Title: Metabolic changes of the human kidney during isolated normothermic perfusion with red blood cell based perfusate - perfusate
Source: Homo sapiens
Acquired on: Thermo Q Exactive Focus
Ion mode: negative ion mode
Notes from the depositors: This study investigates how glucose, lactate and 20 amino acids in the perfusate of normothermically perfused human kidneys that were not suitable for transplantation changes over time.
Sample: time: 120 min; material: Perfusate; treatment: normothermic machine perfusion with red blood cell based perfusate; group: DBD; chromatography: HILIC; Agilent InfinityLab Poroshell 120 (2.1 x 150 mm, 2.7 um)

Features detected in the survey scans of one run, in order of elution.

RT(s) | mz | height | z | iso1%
626 | 119.000 | 4.6e4 | - | -
626 | 175.013 | 3.5e4 | - | -
626 | 244.055 | 3.3e4 | - | -
628 | 214.039 | 4.9e4 | - | -
628 | 304.052 | 8.5e4 | - | -
628 | 308.098 | 4.4e4 | - | -
628 | 181.014 | 3.2e4 | - | -
628 | 200.054 | 6.8e4 | - | -
628 | 173.093 | 3.7e4 | - | -
629 | 304.078 | 6.6e4 | - | -
629 | 259.091 | 5.7e4 | - | -
629 | 405.136 | 3.8e4 | - | -
629 | 151.026 | 2.0e5 | - | -
629 | 130.062 | 7.1e4 | - | -
629 | 292.016 | 4.4e4 | - | -
629 | 208.934 | 3.1e4 | - | -
630 | 119.053 | 8.0e4 | - | -
630 | 122.033 | 5.0e4 | - | -
630 | 217.976 | 3.5e4 | - | -
631 | 196.902 | 5.1e4 | - | -
632 | 125.900 | 3.3e4 | - | -
632 | 122.032 | 4.4e4 | - | -
632 | 228.004 | 3.3e4 | - | -
632 | 118.927 | 3.1e4 | - | -
633 | 308.060 | 5.2e4 | - | -
633 | 173.072 | 4.4e4 | - | -
633 | 231.087 | 4.2e4 | - | -
634 | 215.039 | 4.5e4 | - | -
635 | 119.069 | 5.0e4 | - | -
635 | 130.062 | 2.5e5 | 1 | 5
635 | 272.062 | 5.7e4 | - | -
635 | 158.046 | 1.1e5 | - | -
635 | 417.148 | 5.7e4 | - | -
635 | 143.915 | 5.6e4 | - | -
635 | 215.092 | 3.9e4 | - | -
635 | 152.044 | 3.3e4 | - | -
635 | 209.012 | 2.9e4 | - | -
635 | 436.059 | 2.8e4 | - | -
636 | 195.905 | 1.8e5 | 1 | 9
636 | 96.986 | 3.8e4 | - | -
